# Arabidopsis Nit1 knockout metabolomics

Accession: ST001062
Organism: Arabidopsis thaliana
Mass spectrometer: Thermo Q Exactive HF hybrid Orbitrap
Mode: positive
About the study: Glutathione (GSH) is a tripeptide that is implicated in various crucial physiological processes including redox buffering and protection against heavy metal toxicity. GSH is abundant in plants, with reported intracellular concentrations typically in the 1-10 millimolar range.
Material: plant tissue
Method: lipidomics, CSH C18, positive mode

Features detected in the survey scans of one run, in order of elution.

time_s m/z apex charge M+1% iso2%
159 802.480 6.1e5 1 32 -
160 141.001 3.0e6 1 8 -
161 783.467 3.0e6 - - -
161 778.512 9.1e5 1 47 18
161 188.055 3.9e5 - - -
161 457.329 3.4e6 1 28 4
162 417.337 9.5e5 1 31 -
162 435.347 8.5e5 - - -
162 480.405 7.6e5 1 28 -
163 419.278 7.2e5 1 21 -
163 414.322 4.9e5 1 27 -
163 469.330 4.4e5 1 23 -
163 226.952 3.3e5 - - -
163 220.935 3.8e5 - - -
164 415.300 3.9e5 1 32 -
164 520.284 5.3e5 1 30 42
164 214.106 4.9e5 - - -
164 790.524 9.1e5 1 43 12
165 654.435 1.4e6 1 38 8
165 664.456 5.8e5 1 41 -
165 623.408 2.7e6 1 41 9
165 565.405 1.1e6 1 44 -
165 676.418 4.7e5 1 41 -
165 146.064 3.5e5 - - -
165 308.295 3.5e5 1 28 -
166 379.282 1.3e6 1 19 -
166 646.485 1.2e6 1 49 11
166 181.122 7.9e5 1 13 -
166 593.277 3.3e5 1 34 -
167 678.472 1.0e6 1 39 7
167 520.369 5.1e5 1 36 -
167 440.411 4.4e5 1 23 -
167 615.442 3.5e5 1 39 -
168 163.133 1.5e6 - - -
169 783.466 6.9e5 1 61 -
169 581.400 3.7e5 1 45 -
170 226.180 3.9e6 1 14 -
170 270.243 2.4e6 1 19 -
170 770.459 1.8e6 1 44 11
170 244.191 1.0e6 1 15 -
170 792.441 9.1e5 1 41 -
170 473.432 7.9e5 1 28 -
170 430.364 7.2e5 1 29 -
170 227.212 6.5e5 - - -
170 208.170 6.4e5 - - -
170 209.154 5.2e5 - - -
170 250.178 5.1e5 - - -
170 814.423 4.5e5 1 35 -
170 193.159 4.1e5 1 12 -
170 211.170 3.6e5 - - -
171 141.001 2.8e6 - - -
171 214.099 8.2e5 - - -
172 567.421 5.6e5 1 43 -
172 447.270 3.5e5 - - -
172 776.509 1.9e6 1 44 25
172 799.462 1.5e6 1 49 -
172 374.327 7.7e5 1 24 -
172 357.300 6.5e5 1 25 -
172 794.504 3.7e5 1 50 -
172 680.389 3.3e5 1 37 -
173 783.467 9.5e5 1 49 -
173 150.354 4.9e5 - - -
173 636.425 2.3e6 1 34 10
174 658.407 6.2e5 1 36 -
174 824.549 5.4e5 1 50 -
174 367.282 5.1e5 - - -
174 623.408 2.2e6 - - -
175 646.484 5.3e5 1 35 -
175 214.102 9.7e5 - - -
175 1071.639 8.1e5 1 72 30
175 1066.684 6.1e5 1 59 -
175 501.356 3.4e5 1 18 -
176 801.478 1.7e6 1 54 16
176 780.527 1.3e6 1 50 11
176 583.437 1.2e6 1 47 11
176 760.477 1.1e6 1 48 -
176 796.521 9.5e5 1 57 -
176 745.490 7.7e5 1 48 -
176 824.506 3.7e5 1 40 -
177 794.535 2.1e6 1 51 -
177 757.467 7.5e5 - - -
177 523.325 5.9e5 - - -
177 774.493 5.4e5 1 37 -
177 449.363 5.2e5 - - -
177 494.421 4.8e5 - - -
177 381.299 3.4e5 - - -
177 518.369 2.5e6 1 34 5
177 471.345 1.7e6 1 36 -
177 734.461 1.2e6 1 42 -
177 546.401 7.3e5 1 39 -
177 850.522 2.8e6 1 53 16
177 300.290 4.2e5 - - -
177 146.064 3.8e5 - - -
177 207.131 3.8e5 - - -
177 908.481 3.3e5 1 45 42
178 600.417 2.7e6 - - -
178 283.263 1.7e6 1 16 -
178 150.354 1.0e6 - - -
178 181.122 9.3e5 - - -
178 150.357 6.2e5 - - -
